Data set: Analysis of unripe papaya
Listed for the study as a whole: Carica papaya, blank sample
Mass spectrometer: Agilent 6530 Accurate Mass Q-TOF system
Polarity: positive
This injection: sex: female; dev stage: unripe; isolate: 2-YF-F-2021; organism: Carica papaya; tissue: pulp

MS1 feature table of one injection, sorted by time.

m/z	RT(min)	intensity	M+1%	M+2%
672.523	36.12	1.7e3	-	-
239.127	36.12	4.3e3	-	-
172.132	36.12	1.5e3	-	-
328.253	36.13	1.5e3	-	-
403.231	36.13	1.5e3	-	-
427.374	36.14	2.5e3	44	-
172.097	36.14	2.4e3	-	-
638.602	36.14	2.2e3	46	-
427.367	36.14	2.5e3	-	-
600.449	36.14	1.4e3	-	-
776.575	36.14	1.4e3	65	-
493.350	36.16	2.3e3	-	-
509.323	36.16	2.0e3	-	-
529.415	36.16	1.9e3	-	-
502.406	36.17	3.9e3	-	-
761.219	36.17	1.7e3	-	-
516.421	36.17	2.0e3	-	-
279.158	36.18	2.7e3	-	-
230.244	36.18	1.4e3	-	-
328.255	36.18	1.6e3	-	-
354.335	36.19	3.0e3	-	-
496.417	36.20	1.9e3	-	-
503.410	36.20	1.5e3	-	-
512.499	36.21	3.7e3	-	-
427.366	36.21	2.5e3	-	-
513.502	36.22	1.6e3	-	-
444.392	36.22	1.4e3	-	-
239.129	36.23	3.4e3	-	-
628.496	36.23	2.2e3	-	-
112.086	36.23	1.5e3	-	-
336.318	36.24	1.6e3	-	-
230.246	36.24	1.4e3	-	-
364.339	36.25	2.8e3	-	-
619.461	36.26	1.6e3	-	-
452.387	36.26	2.9e3	-	-
392.288	36.26	2.2e3	-	-
308.289	36.26	1.7e3	-	-
427.374	36.27	2.2e3	-	-
452.320	36.27	1.8e3	33	-
619.464	36.27	1.5e3	-	-
328.257	36.28	1.5e3	-	-
405.285	36.29	1.7e3	-	-
405.292	36.31	1.6e3	-	-
408.365	36.32	3.2e3	-	-
107.070	36.32	1.5e3	-	-
584.470	36.33	2.6e3	39	-
441.297	36.35	1.4e3	-	-
427.371	36.35	3.0e3	-	-
450.353	36.35	1.8e3	32	-
452.375	36.36	1.7e3	-	-
604.787	36.37	2.2e3	-	-
509.323	36.37	2.0e3	38	-
163.130	36.38	2.6e3	-	-
275.163	36.38	2.1e3	-	-
392.291	36.38	1.5e3	-	-
629.377	36.41	1.4e3	-	-
392.287	36.42	2.0e3	-	-
444.396	36.42	1.6e3	-	-
373.087	36.42	1.4e3	33	-
115.085	36.43	1.7e3	-	-
712.598	36.43	1.5e3	-	-
540.444	36.44	3.1e3	-	-
488.561	36.44	1.9e3	-	-
239.128	36.44	3.8e3	-	-
373.091	36.44	1.8e3	-	-
537.149	36.44	1.5e3	-	-
419.475	36.47	3.1e3	-	-
279.160	36.47	2.7e3	-	-
270.278	36.49	2.7e3	-	-
239.130	36.49	4.0e3	-	-
228.195	36.50	3.2e3	-	-
130.158	36.50	2.1e3	-	-
291.197	36.50	1.7e3	-	-
399.242	36.50	1.6e3	-	-
172.103	36.51	1.6e3	-	-
230.247	36.51	1.4e3	-	-
444.390	36.52	2.0e3	-	-
496.419	36.52	3.8e3	35	-
712.595	36.52	1.5e3	-	-
275.163	36.52	1.4e3	-	-
502.406	36.53	1.7e3	-	-
172.098	36.53	1.8e3	-	-
282.276	36.53	1.8e3	-	-
230.246	36.53	1.5e3	-	-
452.380	36.55	2.6e3	-	-
604.783	36.55	2.2e3	-	-
364.339	36.55	1.7e3	-	-
419.470	36.57	2.0e3	-	-
452.387	36.60	4.9e3	34	-
229.197	36.60	2.3e3	-	-
399.234	36.60	1.7e3	-	-
209.156	36.61	2.5e3	-	-
191.143	36.61	1.8e3	-	-
208.168	36.61	5.0e3	-	-
173.131	36.62	1.5e3	-	-
424.281	36.62	1.6e3	-	-
227.181	36.63	5.0e3	-	-
449.330	36.63	1.5e3	-	-
417.365	36.63	4.4e3	32	-
198.184	36.63	2.8e3	-	-
377.227	36.63	2.2e3	-	-
214.179	36.63	1.5e3	-	-
431.379	36.64	1.4e3	-	-
486.388	36.65	1.9e3	-	-
409.369	36.65	1.5e3	-	-
163.131	36.66	2.6e3	-	-
172.098	36.66	2.0e3	-	-
392.287	36.66	2.2e3	-	-
408.364	36.67	4.5e3	-	-
427.374	36.68	2.5e3	-	-
282.220	36.68	2.5e3	-	-
282.223	36.69	2.7e3	-	-
327.253	36.69	1.5e3	-	-
347.311	36.70	2.0e3	31	-
209.156	36.70	1.7e3	-	-
427.367	36.71	2.4e3	43	-
452.371	36.71	2.2e3	-	-
364.339	36.72	4.9e3	25	-
477.365	36.72	1.5e3	-	-
419.471	36.73	1.6e3	-	-
432.191	36.73	4.7e3	-	-
397.456	36.73	1.4e3	-	-
604.789	36.74	1.8e3	-	-
396.453	36.75	3.9e3	-	-
434.191	36.75	2.0e3	26	-
452.370	36.75	2.0e3	-	-
130.050	36.77	1.5e3	-	-
452.361	36.77	1.8e3	-	-
312.359	36.78	1.6e3	-	-
604.451	36.78	2.7e3	-	-
399.232	36.78	1.5e3	-	-
450.359	36.78	1.4e3	-	-
303.288	36.79	1.4e3	-	-
417.349	36.80	2.6e3	-	-
419.471	36.81	1.6e3	-	-
112.086	36.81	1.6e3	-	-
399.234	36.82	1.7e3	-	-
440.356	36.82	1.5e3	-	-
435.342	36.83	2.0e3	-	-
450.365	36.85	2.0e3	33	-
172.097	36.85	1.8e3	-	-
684.557	36.85	1.4e3	-	-
171.148	36.86	2.5e3	-	-
605.121	36.86	1.5e3	-	-
433.340	36.86	1.4e3	-	-
209.157	36.89	2.1e3	-	-
418.363	36.90	1.8e3	-	-
408.308	36.91	1.6e3	-	-
227.180	36.91	4.9e3	-	-
486.388	36.91	2.0e3	-	-
771.639	36.91	1.9e3	57	-
430.363	36.91	1.9e3	-	-
208.168	36.92	4.2e3	-	-
214.179	36.92	1.8e3	-	-
245.192	36.92	4.3e3	-	-
424.280	36.92	2.0e3	-	-
230.243	36.92	1.4e3	-	-
191.143	36.93	1.7e3	-	-
431.378	36.93	2.3e3	-	-
193.153	36.93	2.0e3	-	-
408.304	36.93	2.0e3	-	-
211.168	36.93	1.4e3	-	-
59.060	36.95	2.7e3	-	-
296.293	36.95	2.7e3	-	-
624.624	36.95	2.5e3	-	-
209.155	36.95	2.4e3	-	-
684.553	36.95	1.7e3	-	-
198.184	36.95	3.7e3	-	-
418.367	36.95	1.9e3	-	-
130.049	36.99	1.6e3	-	-
516.422	37.00	1.4e3	-	-
684.551	37.01	1.5e3	-	-
493.389	37.01	1.7e3	-	-
435.343	37.02	3.5e3	-	-
303.286	37.02	1.4e3	-	-
291.191	37.04	1.4e3	-	-
436.351	37.06	1.6e3	42	-
684.556	37.06	1.9e3	-	-
399.233	37.08	1.5e3	-	-
421.319	37.10	2.2e3	-	-
403.230	37.10	1.6e3	-	-
279.158	37.10	2.7e3	-	-
172.097	37.10	2.5e3	-	-
684.561	37.10	2.2e3	-	-
227.179	37.10	1.8e3	-	-
230.245	37.10	1.4e3	-	-
628.374	37.11	3.7e3	45	-
392.286	37.11	2.6e3	-	-
179.069	37.12	2.6e3	-	-
428.377	37.12	1.4e3	-	-
130.050	37.13	2.0e3	-	-
774.558	37.13	1.6e3	-	-
593.275	37.15	4.0e3	-	-
699.583	37.15	1.8e3	-	-
291.194	37.16	1.7e3	-	-
604.450	37.17	2.7e3	-	-
516.421	37.17	1.9e3	-	-
427.372	37.18	3.2e3	-	-
698.583	37.18	3.1e3	-	-
604.457	37.21	2.5e3	-	-
